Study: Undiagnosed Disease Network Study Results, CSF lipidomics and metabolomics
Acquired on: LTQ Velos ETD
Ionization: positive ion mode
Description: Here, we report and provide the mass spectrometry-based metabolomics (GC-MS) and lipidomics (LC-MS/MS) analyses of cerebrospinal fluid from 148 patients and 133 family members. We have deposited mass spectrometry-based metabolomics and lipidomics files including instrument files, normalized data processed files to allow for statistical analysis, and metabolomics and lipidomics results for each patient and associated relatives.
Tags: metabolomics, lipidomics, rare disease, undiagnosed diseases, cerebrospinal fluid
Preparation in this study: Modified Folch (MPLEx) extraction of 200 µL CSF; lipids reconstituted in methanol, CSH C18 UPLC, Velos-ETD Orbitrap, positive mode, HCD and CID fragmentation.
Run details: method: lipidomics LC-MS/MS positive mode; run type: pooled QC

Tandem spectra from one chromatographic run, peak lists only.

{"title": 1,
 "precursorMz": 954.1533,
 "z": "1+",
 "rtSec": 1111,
 "peaks": {"683.031": 1.8,"743.031": 2.0,"817.042": 11.1,"831.087": 6.4,"903.789": 1.1,"905.073": 100.0,"919.186": 2.7,"921.056": 25.2,"936.941": 6.0}}

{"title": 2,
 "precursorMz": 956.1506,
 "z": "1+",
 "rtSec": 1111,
 "peaks": {"147.065": 30.1,"149.045": 64.5,"221.084": 22.1,"281.051": 16.9,"400.983": 19.1,"401.984": 10.1,"402.985": 10.1,"460.951": 19.2,"461.952": 10.6,"462.951": 16.5,"535.970": 12.2,"536.967": 24.1,"594.934": 17.8,"595.939": 15.4,"596.934": 42.1,"655.900": 9.6,"656.902": 31.0,"670.953": 15.8,"728.924": 16.5,"729.922": 26.4,"730.921": 100.0,"744.972": 21.5}}

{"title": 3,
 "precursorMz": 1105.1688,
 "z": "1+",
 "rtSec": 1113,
 "peaks": {"557.272": 2.0,"727.557": 4.7,"743.096": 4.2,"879.021": 2.0,"894.134": 2.1,"954.034": 3.7,"967.496": 6.9,"968.125": 21.1,"981.109": 2.2,"999.112": 2.3,"1000.081": 14.3,"1042.059": 4.3,"1049.485": 3.2,"1055.456": 11.9,"1056.248": 40.3,"1071.026": 14.0,"1072.018": 100.0,"1073.366": 5.5,"1074.223": 2.8,"1075.069": 5.3,"1079.771": 2.6,"1089.587": 6.7}}

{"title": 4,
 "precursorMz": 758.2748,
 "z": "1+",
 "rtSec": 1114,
 "peaks": {"125.000": 2.2,"147.065": 3.7,"149.045": 7.0,"184.073": 100.0,"207.032": 4.0,"221.084": 6.7,"223.063": 8.2,"225.042": 4.7,"239.094": 1.3,"266.999": 10.4,"281.051": 18.1,"285.009": 13.4,"297.081": 1.3,"299.061": 8.6,"324.982": 1.4,"341.017": 40.8,"355.070": 64.5,"359.028": 21.6,"371.101": 3.4,"400.985": 1.8,"415.034": 1.4,"429.088": 12.5}}

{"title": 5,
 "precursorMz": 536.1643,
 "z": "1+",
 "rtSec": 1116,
 "peaks": {"147.066": 18.4,"149.045": 36.0,"167.055": 2.8,"207.032": 1.6,"221.084": 13.1,"223.064": 8.9,"225.043": 2.5,"239.095": 2.5,"281.051": 100.0,"297.082": 1.3,"299.062": 46.2,"326.966": 13.7,"341.018": 16.2,"344.977": 11.4,"355.070": 2.5,"359.029": 7.7,"415.037": 45.8,"503.108": 2.8}}

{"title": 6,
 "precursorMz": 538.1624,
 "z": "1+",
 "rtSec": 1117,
 "peaks": {"147.066": 32.3,"149.045": 63.2,"150.044": 7.0,"151.041": 14.8,"221.084": 16.9,"223.067": 10.6,"281.051": 94.3,"282.051": 44.6,"283.048": 100.0,"299.062": 39.5,"300.062": 22.1,"301.059": 46.4,"326.965": 8.3,"328.963": 18.6,"341.018": 7.8,"342.018": 6.4,"343.015": 20.3,"346.974": 16.9,"361.026": 9.1,"415.036": 8.2,"416.037": 15.3,"417.035": 75.5}}

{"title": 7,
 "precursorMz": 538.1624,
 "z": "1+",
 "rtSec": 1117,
 "peaks": {"281.038": 9.1,"282.044": 5.0,"283.010": 11.2,"299.017": 2.1,"300.035": 1.1,"301.018": 1.9,"504.191": 5.2,"505.065": 39.6,"520.296": 16.7,"521.084": 100.0,"521.728": 3.2}}

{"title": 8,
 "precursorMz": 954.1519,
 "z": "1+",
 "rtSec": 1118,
 "peaks": {"147.065": 41.4,"149.045": 74.8,"167.054": 7.6,"221.084": 40.7,"225.043": 8.7,"239.095": 7.2,"281.051": 23.3,"299.062": 13.4,"326.966": 14.3,"341.017": 18.9,"344.975": 11.3,"400.984": 40.3,"460.952": 47.6,"534.970": 46.9,"594.937": 62.0,"608.989": 14.3,"640.850": 9.1,"654.903": 70.7,"668.956": 36.3,"712.889": 9.5,"728.922": 100.0,"742.973": 46.8}}

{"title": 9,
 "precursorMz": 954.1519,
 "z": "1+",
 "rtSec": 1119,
 "peaks": {"683.104": 1.5,"743.021": 2.0,"817.048": 10.9,"831.038": 35.3,"846.379": 1.2,"847.052": 13.5,"848.982": 3.8,"905.062": 100.0,"919.073": 72.3,"919.782": 1.8,"921.061": 20.2,"923.015": 1.4,"935.688": 2.0,"936.967": 25.5,"937.761": 1.8}}

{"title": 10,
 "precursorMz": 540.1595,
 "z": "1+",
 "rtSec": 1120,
 "peaks": {"147.065": 23.5,"149.045": 39.5,"149.062": 15.5,"151.041": 27.2,"223.079": 11.3,"281.051": 28.8,"282.051": 30.0,"283.048": 100.0,"284.048": 30.2,"285.045": 37.7,"299.061": 14.4,"300.061": 11.7,"301.059": 43.2,"302.059": 13.5,"303.056": 16.3,"328.963": 11.9,"330.961": 11.2,"343.015": 13.1,"345.012": 10.3,"417.034": 19.6,"418.034": 16.7,"419.032": 57.9}}

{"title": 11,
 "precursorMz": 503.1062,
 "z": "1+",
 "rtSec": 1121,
 "peaks": {"147.066": 41.3,"149.045": 79.6,"167.055": 6.7,"207.032": 1.2,"221.084": 27.3,"225.043": 1.6,"239.095": 5.0,"281.051": 100.0,"299.062": 43.5,"324.986": 1.6,"326.966": 35.1,"341.018": 25.7,"344.976": 29.1,"359.029": 11.9,"399.006": 2.5,"415.037": 47.1}}

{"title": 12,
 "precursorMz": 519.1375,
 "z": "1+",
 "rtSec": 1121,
 "peaks": {"99.054": 1.0,"147.065": 23.1,"149.045": 43.3,"167.056": 2.5,"207.033": 1.8,"221.084": 12.5,"223.063": 6.1,"225.043": 4.9,"237.161": 1.1,"239.095": 3.1,"248.980": 1.1,"281.051": 100.0,"299.061": 49.0,"326.966": 22.0,"341.017": 14.5,"344.976": 17.5,"359.029": 5.3,"389.920": 1.1,"399.016": 1.3,"415.036": 19.7,"431.860": 1.1}}

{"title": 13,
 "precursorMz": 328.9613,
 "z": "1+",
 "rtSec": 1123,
 "peaks": {"312.942": 1.0,"313.938": 0.8,"328.963": 100.0}}

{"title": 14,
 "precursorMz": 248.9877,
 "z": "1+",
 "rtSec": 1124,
 "peaks": {"207.113": 51.0,"221.258": 4.3,"226.001": 25.7,"232.202": 16.4,"239.087": 100.0,"240.064": 8.8,"242.020": 8.5}}

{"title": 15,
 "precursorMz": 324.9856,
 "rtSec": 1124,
 "peaks": {"309.963": 0.7,"324.986": 100.0}}

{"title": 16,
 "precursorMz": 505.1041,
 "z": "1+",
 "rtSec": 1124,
 "peaks": {"147.065": 56.1,"149.045": 100.0,"149.062": 16.2,"150.044": 12.1,"151.041": 28.4,"221.084": 24.3,"223.081": 14.2,"281.051": 61.4,"282.051": 29.6,"283.048": 70.8,"299.062": 28.8,"300.062": 11.9,"301.059": 35.2,"326.964": 14.4,"327.965": 11.6,"328.963": 38.8,"341.017": 9.5,"343.015": 28.4,"344.976": 12.6,"346.973": 32.0,"361.026": 13.5,"417.035": 66.0}}

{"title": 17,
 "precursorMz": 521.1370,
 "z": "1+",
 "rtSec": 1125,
 "peaks": {"281.002": 22.1,"281.984": 8.8,"283.021": 26.4,"298.051": 1.0,"299.046": 4.8,"300.045": 2.7,"300.984": 6.7,"417.091": 1.2,"504.059": 5.1,"505.075": 100.0}}

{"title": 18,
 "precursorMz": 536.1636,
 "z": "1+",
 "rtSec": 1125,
 "peaks": {"147.066": 18.6,"149.045": 36.0,"167.055": 3.1,"207.032": 1.7,"221.084": 12.0,"223.064": 8.4,"225.043": 2.3,"239.095": 3.1,"281.051": 100.0,"297.082": 1.0,"299.062": 46.8,"326.966": 13.5,"341.018": 15.3,"344.977": 10.9,"355.070": 2.5,"359.029": 7.0,"415.037": 43.7,"503.108": 2.4}}

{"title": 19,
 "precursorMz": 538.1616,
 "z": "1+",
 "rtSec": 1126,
 "peaks": {"147.066": 30.0,"149.045": 59.3,"149.062": 7.6,"150.044": 7.9,"151.041": 13.6,"221.084": 15.3,"223.067": 9.6,"281.051": 86.7,"282.051": 39.0,"283.048": 100.0,"299.062": 36.1,"300.062": 17.7,"301.059": 46.1,"326.965": 7.1,"328.963": 20.9,"341.017": 9.3,"343.016": 19.1,"346.974": 15.9,"361.025": 9.3,"415.036": 11.7,"416.037": 12.4,"417.035": 80.6}}

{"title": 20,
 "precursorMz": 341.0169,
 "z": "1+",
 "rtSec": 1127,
 "peaks": {"73.106": 2.5,"95.061": 1.0,"169.185": 3.2,"194.184": 2.7,"257.189": 2.7,"273.101": 2.4,"280.165": 2.0,"281.332": 3.6,"297.219": 1.3,"299.199": 2.1,"309.240": 1.6,"323.225": 6.2,"324.961": 91.5,"326.024": 100.0,"326.978": 9.0}}

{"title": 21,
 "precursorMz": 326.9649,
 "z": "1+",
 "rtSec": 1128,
 "peaks": {"251.185": 83.5,"253.226": 86.6,"267.249": 16.9,"268.276": 100.0,"295.234": 66.4}}

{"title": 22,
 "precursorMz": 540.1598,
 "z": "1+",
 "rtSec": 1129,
 "peaks": {"147.066": 20.9,"149.045": 37.3,"149.062": 15.4,"151.041": 30.2,"223.079": 12.1,"281.051": 26.7,"282.051": 24.4,"283.048": 100.0,"284.048": 30.9,"285.045": 40.5,"299.061": 12.5,"300.062": 15.6,"301.059": 44.0,"302.058": 15.6,"303.057": 18.5,"328.964": 11.2,"330.960": 10.0,"343.014": 11.4,"345.013": 11.1,"417.034": 23.1,"418.034": 16.7,"419.032": 64.5}}

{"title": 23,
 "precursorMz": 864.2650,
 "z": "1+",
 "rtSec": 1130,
 "peaks": {"146.981": 5.2,"147.066": 5.7,"149.045": 13.9,"207.031": 4.3,"221.084": 8.3,"223.063": 12.9,"225.042": 7.3,"237.079": 66.0,"266.999": 22.7,"281.051": 40.5,"285.009": 28.9,"299.062": 17.3,"311.099": 3.2,"341.017": 49.8,"355.070": 100.0,"359.028": 24.5,"371.101": 4.7,"415.035": 7.0,"429.087": 9.7,"621.486": 6.6,"622.494": 6.0,"746.485": 2.9}}

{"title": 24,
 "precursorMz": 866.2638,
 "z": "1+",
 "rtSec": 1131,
 "peaks": {"146.982": 46.3,"149.045": 24.2,"223.064": 16.1,"237.079": 97.7,"238.080": 18.8,"266.998": 26.8,"281.050": 49.0,"282.050": 15.0,"283.048": 17.0,"285.009": 27.1,"299.061": 21.2,"341.016": 46.0,"342.017": 18.7,"343.015": 33.8,"355.070": 100.0,"356.069": 46.1,"357.068": 66.4,"359.030": 17.2,"597.486": 33.1,"598.492": 27.6,"721.477": 18.0,"722.477": 14.9}}

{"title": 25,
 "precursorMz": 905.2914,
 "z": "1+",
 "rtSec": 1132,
 "peaks": {"298.072": 10.7,"563.710": 12.0,"609.002": 22.1,"623.392": 14.9,"683.186": 47.9,"735.548": 10.5,"743.039": 40.6,"780.742": 25.9,"781.880": 12.1,"782.781": 11.2,"817.086": 100.0,"830.977": 25.8,"832.459": 15.3,"845.026": 36.0,"845.782": 27.9,"846.596": 24.4,"847.630": 17.0,"867.375": 17.8,"868.846": 12.8,"882.374": 24.0,"886.669": 30.1,"887.703": 18.1}}

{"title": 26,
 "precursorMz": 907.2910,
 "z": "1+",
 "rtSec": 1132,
 "peaks": {"343.073": 12.2,"415.314": 18.2,"445.978": 11.7,"504.575": 40.3,"624.354": 55.3,"625.524": 13.6,"683.078": 17.0,"728.807": 21.5,"737.588": 15.3,"745.052": 42.2,"748.680": 12.2,"780.656": 28.4,"781.542": 13.8,"795.093": 20.1,"817.875": 20.7,"819.124": 100.0,"822.686": 27.7,"846.177": 12.3,"846.780": 93.9,"847.637": 36.3,"851.610": 57.4,"852.272": 16.0}}

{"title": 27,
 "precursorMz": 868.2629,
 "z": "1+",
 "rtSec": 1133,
 "peaks": {"159.892": 17.6,"202.874": 17.4,"216.173": 18.3,"225.971": 17.8,"237.080": 82.8,"238.077": 29.7,"239.074": 47.9,"250.995": 18.5,"267.001": 24.7,"281.051": 34.3,"283.048": 23.1,"285.009": 25.5,"301.062": 26.4,"341.016": 32.6,"343.016": 40.6,"355.071": 44.2,"356.071": 54.5,"357.067": 100.0,"358.071": 29.7,"359.066": 19.8,"833.651": 20.4,"846.133": 18.5}}

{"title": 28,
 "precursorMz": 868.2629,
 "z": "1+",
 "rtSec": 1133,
 "peaks": {"282.984": 6.2,"355.097": 22.0,"356.102": 20.8,"357.082": 43.4,"358.066": 17.8,"359.078": 9.8,"373.068": 8.1,"430.043": 5.5,"431.088": 8.9,"447.123": 9.5,"449.177": 7.0,"505.105": 13.5,"506.166": 8.0,"507.197": 8.8,"521.162": 5.8,"579.087": 8.0,"580.091": 7.0,"581.122": 7.4,"817.384": 10.8,"818.514": 35.1,"819.230": 100.0,"833.182": 37.4}}

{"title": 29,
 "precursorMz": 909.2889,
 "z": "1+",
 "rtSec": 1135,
 "peaks": {"285.137": 20.8,"432.035": 26.7,"478.528": 12.8,"504.361": 12.5,"526.444": 16.5,"550.708": 12.6,"627.419": 44.6,"653.464": 19.0,"654.293": 11.2,"731.199": 15.1,"746.962": 17.9,"780.631": 100.0,"781.656": 50.1,"810.719": 11.9,"821.023": 67.4,"823.620": 17.4,"841.547": 23.9,"848.664": 34.8,"851.328": 11.3,"853.477": 25.4,"880.609": 15.1,"894.771": 19.9}}

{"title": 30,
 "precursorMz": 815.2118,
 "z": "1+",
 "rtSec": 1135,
 "peaks": {"355.149": 53.2,"461.175": 9.6,"499.316": 10.8,"502.843": 19.2,"558.449": 17.3,"559.679": 12.3,"631.575": 27.3,"663.838": 23.3,"687.413": 26.8,"691.484": 9.8,"733.452": 19.1,"741.666": 9.3,"754.915": 24.0,"755.545": 86.6,"756.569": 100.0,"757.477": 15.8,"759.493": 9.8,"777.768": 10.4,"780.572": 40.2,"786.251": 9.8,"796.509": 45.4,"797.720": 42.2}}

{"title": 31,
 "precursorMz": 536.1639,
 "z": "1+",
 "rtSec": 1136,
 "peaks": {"147.065": 19.4,"149.045": 35.9,"167.055": 3.1,"207.032": 1.3,"221.084": 12.5,"223.063": 9.3,"225.042": 2.0,"239.094": 2.4,"281.051": 100.0,"299.061": 44.4,"326.965": 13.6,"341.017": 14.5,"344.976": 10.9,"355.070": 2.5,"359.028": 7.1,"415.036": 45.4,"503.106": 2.6}}

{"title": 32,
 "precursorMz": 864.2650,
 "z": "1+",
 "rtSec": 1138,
 "peaks": {"129.097": 4.7,"149.045": 13.9,"180.963": 5.1,"207.034": 8.2,"221.085": 10.7,"223.063": 7.5,"225.040": 8.8,"237.079": 76.8,"266.998": 17.8,"281.050": 37.1,"283.029": 4.7,"285.009": 23.3,"299.062": 16.3,"341.017": 51.5,"355.070": 100.0,"359.028": 18.2,"386.297": 5.0,"415.037": 6.6,"429.088": 10.3,"487.245": 5.1,"560.080": 4.7,"594.096": 4.6}}

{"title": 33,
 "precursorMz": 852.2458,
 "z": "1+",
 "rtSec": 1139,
 "peaks": {"144.841": 1.9,"147.066": 4.3,"149.045": 8.9,"207.032": 4.3,"223.063": 18.2,"225.043": 9.2,"248.977": 2.0,"266.999": 23.2,"281.051": 42.9,"285.009": 26.5,"299.061": 19.8,"318.229": 1.9,"341.018": 40.7,"355.070": 100.0,"359.028": 20.4,"371.100": 4.4,"391.186": 1.8,"415.038": 3.7,"429.089": 9.1,"553.005": 1.8,"695.720": 1.9,"766.792": 1.9}}

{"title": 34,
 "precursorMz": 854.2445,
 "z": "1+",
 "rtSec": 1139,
 "peaks": {"149.045": 16.6,"207.032": 9.5,"223.064": 29.2,"225.045": 9.5,"266.999": 25.0,"267.997": 13.6,"268.995": 10.1,"281.051": 46.2,"282.053": 19.4,"283.048": 21.3,"285.011": 35.4,"286.008": 8.4,"299.062": 21.9,"341.018": 48.7,"342.018": 23.0,"343.013": 29.1,"355.070": 100.0,"356.070": 53.9,"357.068": 64.0,"359.029": 18.1,"360.030": 9.7,"361.028": 12.7}}

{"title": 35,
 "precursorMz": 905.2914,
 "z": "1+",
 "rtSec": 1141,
 "peaks": {"221.084": 11.7,"473.182": 14.6,"535.445": 12.6,"592.391": 8.6,"609.047": 14.0,"648.370": 17.7,"666.471": 9.8,"682.993": 66.3,"743.015": 47.5,"754.450": 20.1,"785.534": 19.1,"816.964": 100.0,"831.404": 15.3,"848.798": 9.6,"849.558": 26.6,"876.470": 11.2,"878.141": 16.4,"879.920": 10.6,"887.695": 27.5,"889.553": 16.3,"894.608": 22.7,"897.660": 11.3}}

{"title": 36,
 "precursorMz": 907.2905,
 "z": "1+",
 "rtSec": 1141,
 "peaks": {"281.946": 23.0,"283.345": 17.7,"504.368": 31.1,"596.902": 43.8,"609.111": 17.3,"613.016": 21.9,"682.991": 17.0,"685.074": 23.3,"730.954": 17.2,"759.554": 19.1,"765.586": 16.5,"778.786": 25.9,"780.512": 26.4,"781.628": 18.6,"787.787": 40.4,"806.770": 23.7,"819.031": 100.0,"822.530": 22.8,"847.459": 48.3,"849.771": 57.0,"851.489": 55.3,"880.615": 14.7}}

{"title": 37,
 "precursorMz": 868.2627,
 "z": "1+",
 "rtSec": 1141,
 "peaks": {"355.055": 15.8,"356.100": 11.6,"357.111": 32.0,"358.045": 10.7,"359.022": 9.6,"373.204": 8.6,"429.148": 5.5,"431.091": 5.3,"433.146": 4.0,"446.023": 4.1,"447.221": 9.5,"449.255": 5.6,"504.185": 5.2,"505.267": 14.2,"506.183": 5.0,"507.137": 7.6,"522.174": 4.2,"580.312": 3.9,"581.153": 7.3,"817.384": 5.1,"819.050": 100.0,"833.229": 21.6}}

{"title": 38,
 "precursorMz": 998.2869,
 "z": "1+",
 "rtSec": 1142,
 "peaks": {"147.066": 6.8,"149.045": 14.9,"207.032": 6.4,"221.084": 7.8,"223.063": 10.7,"225.043": 10.7,"239.094": 1.5,"266.999": 27.5,"281.051": 42.2,"285.009": 29.4,"297.083": 1.4,"299.062": 16.9,"324.985": 2.5,"326.967": 2.2,"339.040": 1.6,"341.017": 58.9,"344.976": 2.4,"355.070": 100.0,"359.028": 26.7,"371.101": 4.3,"415.037": 7.0,"429.088": 12.9}}

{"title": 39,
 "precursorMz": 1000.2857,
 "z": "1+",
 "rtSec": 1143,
 "peaks": {"147.065": 8.8,"149.045": 23.3,"221.085": 8.6,"223.064": 16.1,"225.043": 16.9,"266.999": 31.5,"267.998": 10.8,"281.051": 48.4,"282.051": 12.3,"283.049": 14.7,"285.009": 34.6,"286.010": 14.1,"299.061": 20.8,"341.017": 58.8,"342.017": 28.5,"343.015": 21.5,"355.070": 100.0,"356.070": 47.3,"357.067": 52.2,"359.028": 31.8,"360.029": 16.4,"361.026": 13.0}}

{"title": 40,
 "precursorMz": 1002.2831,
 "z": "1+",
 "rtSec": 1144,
 "peaks": {"149.044": 39.1,"151.042": 12.3,"223.065": 16.4,"266.999": 31.1,"268.998": 20.7,"281.049": 34.9,"282.051": 17.4,"283.049": 23.8,"285.009": 45.2,"287.007": 19.6,"299.062": 14.4,"301.058": 13.6,"341.017": 49.6,"342.018": 31.5,"343.015": 41.0,"355.070": 68.8,"356.071": 47.1,"357.067": 100.0,"358.068": 34.1,"359.031": 19.9,"360.028": 15.3,"361.025": 20.1}}

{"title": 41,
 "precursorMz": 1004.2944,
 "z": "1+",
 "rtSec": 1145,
 "peaks": {"988.223": 100.0,"1002.744": 84.1}}

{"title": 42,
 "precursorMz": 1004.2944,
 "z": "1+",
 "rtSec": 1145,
 "peaks": {"968.379": 92.3,"969.354": 100.0}}

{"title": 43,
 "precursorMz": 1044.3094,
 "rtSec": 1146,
 "peaks": {"266.986": 1.7,"445.197": 9.1,"446.087": 1.2,"451.026": 4.2,"564.041": 5.7,"599.839": 6.9,"692.062": 2.3,"780.483": 15.0,"821.928": 2.0,"866.695": 3.1,"892.440": 6.8,"901.366": 3.7,"905.160": 17.4,"926.783": 3.7,"959.509": 4.3,"986.477": 5.6,"992.513": 18.5,"993.170": 100.0,"1007.936": 3.4,"1009.059": 36.2,"1026.032": 3.4,"1027.985": 7.9}}

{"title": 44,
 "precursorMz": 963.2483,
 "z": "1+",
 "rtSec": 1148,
 "peaks": {"281.132": 47.2,"282.012": 21.9,"325.157": 12.5,"340.949": 22.9,"355.176": 45.5,"356.095": 19.2,"429.231": 63.7,"430.135": 78.8,"503.197": 46.9,"504.096": 100.0,"535.210": 17.0,"651.582": 14.4,"668.904": 30.6,"735.673": 12.5,"743.130": 41.6,"803.036": 31.3,"806.724": 39.0,"877.099": 81.9,"882.559": 18.4,"929.102": 18.9,"947.115": 20.2,"948.044": 30.3}}

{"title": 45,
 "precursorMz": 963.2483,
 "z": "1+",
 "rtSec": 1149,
 "peaks": {"221.130": 4.1,"248.942": 3.8,"267.069": 6.2,"281.035": 44.8,"295.186": 3.5,"299.172": 10.0,"341.085": 14.7,"355.034": 25.7,"359.180": 7.7,"370.946": 5.3,"429.166": 100.0,"503.083": 81.2,"781.706": 4.1,"806.801": 5.5,"823.585": 4.2,"877.696": 12.5,"878.770": 7.2,"905.456": 3.6,"925.680": 4.9,"944.970": 7.2,"945.806": 5.0,"947.131": 12.5}}

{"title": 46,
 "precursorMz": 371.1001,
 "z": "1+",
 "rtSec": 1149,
 "peaks": {"91.057": 1.9,"147.065": 1.4,"149.045": 10.7,"223.063": 1.0,"266.999": 90.8,"268.977": 4.4,"281.051": 16.5,"285.009": 100.0,"299.061": 7.3,"339.038": 3.6,"355.070": 51.5}}

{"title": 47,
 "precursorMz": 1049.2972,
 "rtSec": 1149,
 "peaks": {"280.845": 1.8,"447.701": 1.7,"746.096": 2.1,"751.344": 1.9,"811.219": 1.7,"836.048": 2.8,"910.155": 3.1,"962.882": 1.8,"964.484": 12.6,"967.536": 2.2,"973.293": 3.1,"986.145": 2.1,"990.494": 4.0,"991.627": 3.3,"996.919": 12.8,"998.094": 100.0,"1013.979": 16.7,"1014.811": 3.9,"1021.749": 2.1,"1030.731": 3.9,"1032.331": 6.8,"1033.298": 8.1}}

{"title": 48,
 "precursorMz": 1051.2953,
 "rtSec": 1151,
 "peaks": {"501.479": 25.0,"530.787": 10.4,"770.096": 15.9,"813.758": 10.1,"816.598": 16.3,"836.337": 12.3,"889.317": 12.5,"900.365": 10.6,"904.255": 13.8,"912.440": 24.4,"933.278": 10.4,"955.696": 11.7,"960.946": 49.0,"963.369": 17.7,"966.371": 37.1,"990.570": 29.2,"991.590": 10.0,"999.624": 27.0,"1000.265": 100.0,"1007.372": 11.7,"1015.319": 11.7,"1032.648": 26.1}}

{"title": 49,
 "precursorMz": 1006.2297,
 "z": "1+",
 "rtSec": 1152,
 "peaks": {"1005.416": 100.0,"1006.297": 51.4}}

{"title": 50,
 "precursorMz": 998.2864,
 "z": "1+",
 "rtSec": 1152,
 "peaks": {"147.066": 6.4,"149.044": 16.0,"207.033": 5.1,"221.084": 8.8,"223.063": 11.0,"225.043": 10.3,"266.999": 26.0,"281.051": 42.5,"285.009": 29.9,"299.062": 20.0,"324.991": 2.7,"326.967": 3.1,"341.017": 58.4,"344.976": 3.0,"355.070": 100.0,"359.028": 30.1,"371.103": 3.7,"415.036": 7.2,"429.089": 11.4,"602.003": 1.9,"623.090": 1.8,"926.325": 1.7}}

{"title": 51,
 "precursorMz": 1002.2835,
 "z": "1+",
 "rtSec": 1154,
 "peaks": {"134.907": 14.0,"149.045": 46.9,"163.050": 14.3,"266.999": 31.9,"268.995": 19.5,"281.051": 33.1,"282.050": 33.1,"283.049": 45.2,"285.010": 27.2,"286.009": 17.4,"287.006": 34.1,"299.061": 23.2,"341.016": 56.2,"342.019": 19.8,"343.015": 58.6,"355.070": 83.2,"356.071": 59.6,"357.067": 100.0,"358.067": 29.9,"359.065": 22.1,"360.027": 24.5,"893.472": 14.6}}

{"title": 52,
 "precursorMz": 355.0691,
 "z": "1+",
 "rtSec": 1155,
 "peaks": {"266.991": 100.0,"268.070": 1.8,"268.976": 6.4,"284.979": 26.7,"286.099": 1.9,"295.263": 1.0,"337.288": 1.3,"339.116": 7.3}}

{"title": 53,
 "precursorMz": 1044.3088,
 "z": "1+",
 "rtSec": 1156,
 "peaks": {"283.058": 1.4,"489.153": 1.3,"547.623": 4.3,"637.327": 2.4,"757.222": 2.8,"905.015": 14.8,"914.713": 2.3,"919.134": 23.6,"921.166": 6.1,"926.385": 1.8,"937.095": 9.2,"958.972": 2.1,"962.198": 2.4,"979.141": 1.7,"984.849": 4.4,"986.622": 5.2,"993.166": 100.0,"995.412": 1.8,"1009.204": 41.6,"1026.616": 11.0,"1027.231": 22.9,"1028.028": 6.4}}

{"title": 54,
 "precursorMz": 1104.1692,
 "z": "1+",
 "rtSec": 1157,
 "peaks": {"631.456": 15.4,"742.649": 19.9,"771.729": 14.5,"939.647": 19.0,"991.495": 42.2,"1009.409": 14.6,"1018.036": 19.3,"1020.396": 32.0,"1027.382": 15.5,"1037.775": 20.2,"1039.978": 15.2,"1043.924": 15.0,"1044.935": 20.4,"1046.807": 43.7,"1047.681": 39.9,"1054.125": 15.9,"1055.976": 35.7,"1061.386": 21.5,"1062.565": 15.4,"1069.952": 100.0,"1083.154": 29.0,"1087.645": 34.2}}

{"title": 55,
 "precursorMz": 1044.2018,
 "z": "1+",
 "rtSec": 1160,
 "peaks": {"905.782": 1.4,"907.008": 11.0,"918.290": 1.3,"920.198": 1.6,"921.140": 13.6,"923.238": 1.7,"939.078": 4.8,"960.774": 1.8,"961.527": 1.3,"964.513": 2.0,"980.987": 2.4,"985.633": 1.8,"988.452": 2.3,"993.823": 5.4,"995.012": 100.0,"996.256": 2.8,"1010.602": 15.5,"1011.274": 32.3,"1012.478": 1.5,"1016.126": 1.2,"1028.066": 1.5,"1029.028": 10.9}}

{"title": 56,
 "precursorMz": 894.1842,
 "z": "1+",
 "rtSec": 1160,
 "peaks": {"147.065": 35.5,"149.045": 65.1,"167.055": 5.3,"207.032": 5.9,"221.084": 42.7,"225.043": 10.3,"239.095": 10.9,"281.051": 21.5,"285.009": 6.3,"299.062": 10.2,"326.966": 6.3,"341.018": 7.8,"344.975": 5.6,"400.984": 19.3,"418.994": 4.8,"460.951": 30.0,"475.002": 6.1,"534.970": 46.0,"594.936": 82.1,"608.991": 10.3,"668.955": 100.0,"683.008": 6.7}}

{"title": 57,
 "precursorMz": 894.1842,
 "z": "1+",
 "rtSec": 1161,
 "peaks": {"623.092": 1.2,"668.976": 1.1,"682.986": 2.4,"757.016": 9.3,"771.028": 5.1,"787.061": 3.5,"845.057": 41.3,"857.681": 2.3,"859.099": 100.0,"859.867": 2.9,"861.049": 15.7,"876.358": 9.2,"877.130": 54.7}}

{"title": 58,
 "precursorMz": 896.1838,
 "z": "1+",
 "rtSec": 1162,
 "peaks": {"147.065": 31.5,"149.045": 66.2,"151.041": 6.9,"221.084": 37.8,"223.079": 7.1,"225.043": 8.4,"239.095": 7.3,"281.051": 19.7,"400.982": 11.3,"402.982": 7.4,"460.955": 11.8,"462.948": 16.4,"534.970": 18.4,"535.967": 9.1,"536.968": 31.9,"594.940": 13.2,"595.938": 16.5,"596.935": 53.5,"610.992": 9.5,"668.956": 17.1,"669.952": 26.6,"670.953": 100.0}}

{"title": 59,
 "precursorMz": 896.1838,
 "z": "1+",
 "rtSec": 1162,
 "peaks": {"685.003": 1.2,"758.200": 1.2,"759.020": 6.6,"773.120": 2.7,"789.074": 1.0,"846.509": 7.8,"847.124": 29.6,"859.505": 2.1,"861.073": 100.0,"862.311": 2.2,"863.187": 15.6,"879.024": 60.9}}

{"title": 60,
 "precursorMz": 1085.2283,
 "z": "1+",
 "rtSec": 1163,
 "peaks": {"283.309": 9.2,"311.369": 9.2,"643.755": 13.7,"664.099": 16.7,"738.640": 39.8,"739.543": 14.1,"756.176": 25.6,"780.195": 51.7,"803.511": 9.5,"904.603": 11.9,"968.707": 40.3,"970.591": 27.1,"982.148": 10.4,"1001.700": 100.0,"1003.942": 15.6,"1012.725": 21.6,"1017.553": 22.2,"1023.748": 29.4,"1026.538": 30.8,"1028.628": 65.3,"1039.885": 15.6,"1066.192": 11.8}}
